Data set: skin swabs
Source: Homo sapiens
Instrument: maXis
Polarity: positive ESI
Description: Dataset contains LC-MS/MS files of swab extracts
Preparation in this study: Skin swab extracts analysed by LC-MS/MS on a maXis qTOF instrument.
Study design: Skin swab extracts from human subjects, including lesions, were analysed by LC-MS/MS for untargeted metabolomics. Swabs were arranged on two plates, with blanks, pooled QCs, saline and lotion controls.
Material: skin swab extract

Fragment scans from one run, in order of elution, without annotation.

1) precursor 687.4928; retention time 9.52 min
mz=685.4410 | i=120
mz=369.2607 | i=116
mz=348.2818 | i=98
mz=347.2769 | i=100
mz=290.2392 | i=99
mz=272.1996 | i=199
mz=243.1720 | i=90
mz=233.1776 | i=193
mz=231.1963 | i=266
mz=214.1560 | i=262
mz=175.1342 | i=108
mz=173.1546 | i=999
mz=117.0905 | i=275
mz=115.1125 | i=800

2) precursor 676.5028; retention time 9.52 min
mz=599.4587 | i=104
mz=523.3848 | i=138
mz=407.3067 | i=113
mz=291.2183 | i=380
mz=280.2643 | i=115
mz=251.1873 | i=114
mz=233.1756 | i=403
mz=231.1910 | i=284
mz=203.1584 | i=110
mz=175.1324 | i=563
mz=173.1530 | i=999
mz=117.0900 | i=648
mz=115.1123 | i=943
mz=115.0779 | i=261

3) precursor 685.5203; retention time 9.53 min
mz=301.2157 | i=115
mz=272.6982 | i=115
mz=272.1954 | i=121
mz=255.1601 | i=116
mz=243.1773 | i=177
mz=233.1755 | i=193
mz=231.1932 | i=305
mz=214.1566 | i=280
mz=175.1342 | i=190
mz=173.1526 | i=999
mz=117.0915 | i=469
mz=115.1120 | i=897
mz=101.0948 | i=161
mz=81.0340 | i=107

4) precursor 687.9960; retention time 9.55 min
mz=686.4684 | i=95
mz=675.4661 | i=105
mz=429.2698 | i=109
mz=347.2790 | i=177
mz=289.2374 | i=267
mz=272.1972 | i=248
mz=231.1933 | i=471
mz=214.1545 | i=378
mz=175.1315 | i=229
mz=173.1525 | i=814
mz=117.0919 | i=340
mz=115.1120 | i=999
mz=101.0958 | i=178
mz=81.0476 | i=95

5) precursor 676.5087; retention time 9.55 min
mz=659.5738 | i=139
mz=394.3137 | i=131
mz=349.2594 | i=211
mz=309.2869 | i=159
mz=291.2125 | i=230
mz=233.1745 | i=412
mz=232.1950 | i=167
mz=228.1018 | i=155
mz=221.0286 | i=128
mz=175.1311 | i=443
mz=173.1563 | i=551
mz=173.1148 | i=133
mz=117.0918 | i=929
mz=115.1121 | i=999

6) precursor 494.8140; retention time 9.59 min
mz=490.8051 | i=383
mz=489.8017 | i=174
mz=472.8099 | i=268
mz=471.8056 | i=209
mz=453.7891 | i=999
mz=451.8004 | i=188
mz=408.7978 | i=256
mz=363.7983 | i=166
mz=319.7860 | i=199
mz=318.7930 | i=446
mz=316.8036 | i=282
mz=275.7981 | i=182
mz=273.7922 | i=264
mz=158.9920 | i=186

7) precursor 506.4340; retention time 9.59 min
mz=460.1827 | i=171
mz=447.3882 | i=187
mz=424.1579 | i=137
mz=343.9994 | i=124
mz=300.0355 | i=160
mz=286.1159 | i=124
mz=282.2050 | i=142
mz=265.1932 | i=225
mz=264.0301 | i=143
mz=217.1430 | i=127
mz=183.2114 | i=999
mz=99.1276 | i=142
mz=99.1167 | i=157
mz=82.9860 | i=264

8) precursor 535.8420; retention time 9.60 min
mz=494.8131 | i=355
mz=490.8058 | i=360
mz=489.8062 | i=999
mz=472.7984 | i=328
mz=471.8074 | i=662
mz=453.7855 | i=570
mz=426.8054 | i=406
mz=408.7883 | i=704
mz=381.8059 | i=503
mz=363.7903 | i=563
mz=318.7964 | i=346
mz=316.7909 | i=415
mz=282.2788 | i=812
mz=246.8056 | i=309

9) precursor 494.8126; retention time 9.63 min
mz=494.8076 | i=748
mz=491.8487 | i=329
mz=490.8030 | i=323
mz=489.8058 | i=546
mz=475.3861 | i=386
mz=473.8142 | i=341
mz=471.7972 | i=785
mz=465.7780 | i=338
mz=408.7902 | i=404
mz=363.7899 | i=915
mz=319.8019 | i=308
mz=316.7973 | i=507
mz=228.1180 | i=999
mz=183.2232 | i=420

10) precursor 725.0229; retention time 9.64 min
mz=725.0284 | i=999
mz=638.8585 | i=179
mz=601.4370 | i=192
mz=576.0078 | i=144
mz=429.2784 | i=158
mz=312.2180 | i=163
mz=272.1967 | i=195
mz=233.1712 | i=249
mz=231.1976 | i=256
mz=173.1525 | i=309
mz=157.1269 | i=145
mz=123.0836 | i=171
mz=117.0999 | i=157
mz=115.1145 | i=152

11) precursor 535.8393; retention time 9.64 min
mz=513.8311 | i=219
mz=512.8246 | i=697
mz=489.8061 | i=727
mz=471.7948 | i=537
mz=453.7878 | i=265
mz=408.7883 | i=559
mz=381.8071 | i=206
mz=363.7872 | i=570
mz=319.8009 | i=228
mz=318.7910 | i=771
mz=283.2798 | i=198
mz=282.2784 | i=999
mz=273.7997 | i=238
mz=172.8747 | i=214

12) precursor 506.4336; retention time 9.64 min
mz=504.4176 | i=398
mz=503.5048 | i=392
mz=447.3965 | i=705
mz=404.8004 | i=484
mz=397.0973 | i=380
mz=366.1587 | i=405
mz=324.0065 | i=398
mz=282.2830 | i=993
mz=276.2268 | i=595
mz=261.0603 | i=374
mz=254.2500 | i=650
mz=214.9063 | i=736
mz=183.2058 | i=999
mz=121.0288 | i=423

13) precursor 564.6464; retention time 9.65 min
mz=564.6451 | i=999
mz=561.1021 | i=70
mz=539.7922 | i=59
mz=461.8349 | i=61
mz=434.7645 | i=81
mz=327.3426 | i=59
mz=327.3109 | i=84
mz=320.0079 | i=76
mz=310.3086 | i=150
mz=283.2692 | i=114
mz=282.2748 | i=169
mz=280.2677 | i=109
mz=244.2322 | i=59
mz=202.9433 | i=66

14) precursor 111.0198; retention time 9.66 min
mz=97.9467 | i=999
mz=97.0114 | i=654
mz=88.0057 | i=734

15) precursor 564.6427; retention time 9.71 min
mz=564.6431 | i=999
mz=562.3726 | i=55
mz=549.2679 | i=61
mz=541.6960 | i=43
mz=525.1724 | i=50
mz=524.8545 | i=62
mz=366.9861 | i=50
mz=333.9738 | i=64
mz=316.8020 | i=45
mz=312.3237 | i=42
mz=267.3002 | i=59
mz=186.0038 | i=42
mz=116.0702 | i=66
mz=114.0891 | i=55

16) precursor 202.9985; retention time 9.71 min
mz=197.9766 | i=146
mz=180.9566 | i=168
mz=179.9797 | i=555
mz=174.1111 | i=192
mz=163.0850 | i=143
mz=161.9703 | i=999
mz=159.9652 | i=211
mz=156.9905 | i=192
mz=151.9878 | i=211
mz=145.9815 | i=220
mz=143.9735 | i=239
mz=136.8863 | i=140
mz=116.9488 | i=202

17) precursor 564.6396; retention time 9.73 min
mz=564.6389 | i=999
mz=562.5074 | i=72
mz=522.7719 | i=80
mz=483.8589 | i=67
mz=464.3222 | i=86
mz=456.9037 | i=68
mz=438.9977 | i=94
mz=394.8871 | i=65
mz=352.2857 | i=65
mz=311.3128 | i=85
mz=310.3290 | i=70
mz=309.3245 | i=112
mz=299.3080 | i=59
mz=255.2330 | i=71

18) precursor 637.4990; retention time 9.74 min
mz=637.5016 | i=999
mz=635.5271 | i=303
mz=635.4040 | i=114
mz=634.4494 | i=155
mz=575.5129 | i=92
mz=572.2946 | i=118
mz=572.0446 | i=101
mz=551.2899 | i=119
mz=419.3181 | i=95
mz=416.9538 | i=101
mz=402.1976 | i=100
mz=386.9268 | i=101
mz=344.0805 | i=93
mz=260.0267 | i=99

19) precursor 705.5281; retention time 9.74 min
mz=561.3577 | i=145
mz=350.2655 | i=157
mz=283.2558 | i=148
mz=234.1798 | i=139
mz=233.1804 | i=233
mz=232.2064 | i=189
mz=231.1983 | i=319
mz=176.1351 | i=201
mz=175.1361 | i=371
mz=173.1509 | i=610
mz=117.0898 | i=999
mz=115.1108 | i=764
mz=115.0682 | i=132
mz=101.0949 | i=130

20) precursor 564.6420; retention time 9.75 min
mz=564.6441 | i=999
mz=562.5090 | i=59
mz=544.9803 | i=50
mz=524.9716 | i=47
mz=456.9534 | i=50
mz=358.9937 | i=55
mz=322.3322 | i=64
mz=310.3084 | i=49
mz=282.2949 | i=59
mz=281.3022 | i=46
mz=259.1143 | i=54
mz=229.0052 | i=58
mz=228.1253 | i=46
mz=197.8722 | i=73

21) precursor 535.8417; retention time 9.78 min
mz=512.8174 | i=433
mz=495.8149 | i=239
mz=489.8018 | i=904
mz=487.8094 | i=388
mz=471.8042 | i=505
mz=453.7891 | i=367
mz=426.7992 | i=761
mz=408.8002 | i=355
mz=363.7987 | i=682
mz=319.8073 | i=245
mz=318.7888 | i=999
mz=282.2805 | i=752
mz=281.2923 | i=264
mz=274.8066 | i=272

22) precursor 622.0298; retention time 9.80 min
mz=622.0355 | i=999
mz=580.0200 | i=109
mz=566.6264 | i=98
mz=539.9968 | i=168
mz=536.9711 | i=126
mz=464.0212 | i=130
mz=452.1216 | i=119
mz=376.7364 | i=98
mz=303.2122 | i=134
mz=289.9390 | i=109
mz=269.9355 | i=136
mz=244.0792 | i=98
mz=225.9319 | i=147
mz=169.0551 | i=119

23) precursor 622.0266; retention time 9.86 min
mz=622.0280 | i=999
mz=586.0894 | i=169
mz=438.2754 | i=194
mz=395.9672 | i=163
mz=393.9826 | i=176
mz=342.2347 | i=215
mz=330.9582 | i=173
mz=327.2350 | i=157
mz=274.9333 | i=175
mz=273.1869 | i=159
mz=228.1122 | i=161
mz=217.9499 | i=180
mz=193.0907 | i=153
mz=137.1023 | i=249

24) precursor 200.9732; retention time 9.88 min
mz=200.9702 | i=999
mz=183.9629 | i=259
mz=182.9628 | i=303
mz=161.9709 | i=164
mz=160.9479 | i=270
mz=145.9855 | i=226
mz=141.9307 | i=310
mz=137.9624 | i=237
mz=134.0743 | i=244
mz=102.0594 | i=270

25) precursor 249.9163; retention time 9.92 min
mz=247.9184 | i=67
mz=223.9801 | i=70
mz=222.9226 | i=359
mz=221.9269 | i=455
mz=203.9032 | i=285
mz=193.1794 | i=243
mz=175.0028 | i=186
mz=168.9762 | i=195
mz=140.9035 | i=192
mz=119.0825 | i=42
mz=112.1158 | i=256
mz=90.9770 | i=999

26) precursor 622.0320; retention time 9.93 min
mz=622.0253 | i=999
mz=619.5571 | i=129
mz=608.9865 | i=150
mz=540.0065 | i=281
mz=478.9570 | i=168
mz=357.7900 | i=159
mz=348.8766 | i=152
mz=329.9622 | i=136
mz=299.0206 | i=175
mz=298.3389 | i=132
mz=267.8930 | i=138
mz=229.9273 | i=295
mz=185.0589 | i=162
mz=175.0037 | i=191

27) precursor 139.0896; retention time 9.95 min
mz=139.0926 | i=999
mz=121.0787 | i=255
mz=99.0541 | i=222
mz=98.0934 | i=348
mz=96.0814 | i=565

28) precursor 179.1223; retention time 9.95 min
mz=179.1254 | i=999
mz=172.9838 | i=233
mz=149.0827 | i=144
mz=139.0873 | i=112
mz=138.0896 | i=103
mz=137.9612 | i=150
mz=122.0624 | i=139
mz=119.0930 | i=113
mz=119.0487 | i=187
mz=96.0800 | i=236

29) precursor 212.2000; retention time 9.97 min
mz=212.2002 | i=999
mz=205.8669 | i=83
mz=195.0942 | i=103
mz=187.1226 | i=139
mz=184.8587 | i=100
mz=170.1924 | i=83
mz=156.8862 | i=83
mz=143.9966 | i=199
mz=137.9622 | i=114
mz=125.9836 | i=99
mz=99.9868 | i=131
mz=90.9814 | i=85
mz=84.9585 | i=115
mz=83.0846 | i=115

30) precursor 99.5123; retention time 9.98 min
mz=97.0467 | i=159
mz=97.0091 | i=999
mz=91.0040 | i=338
mz=90.0087 | i=190
mz=89.0679 | i=110
mz=89.0016 | i=736
mz=88.0051 | i=709
mz=87.0033 | i=658
mz=84.9958 | i=235
mz=83.9969 | i=328
mz=82.9980 | i=261
mz=79.9987 | i=279
mz=79.0009 | i=567
mz=74.9370 | i=135

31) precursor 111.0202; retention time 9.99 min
mz=111.0198 | i=999
mz=109.0170 | i=89
mz=100.9612 | i=24
mz=100.0131 | i=322
mz=99.9483 | i=30
mz=99.0125 | i=138
mz=98.9604 | i=55
mz=98.0038 | i=51
mz=91.0096 | i=62
mz=89.0009 | i=48
mz=88.0033 | i=171
mz=87.0043 | i=223
mz=79.9976 | i=51
mz=77.9965 | i=37

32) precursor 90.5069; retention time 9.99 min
mz=89.0020 | i=228
mz=88.0037 | i=999
mz=87.0029 | i=521
mz=83.9955 | i=91
mz=82.9984 | i=215
mz=81.9347 | i=92
mz=78.9990 | i=520
mz=77.9987 | i=119
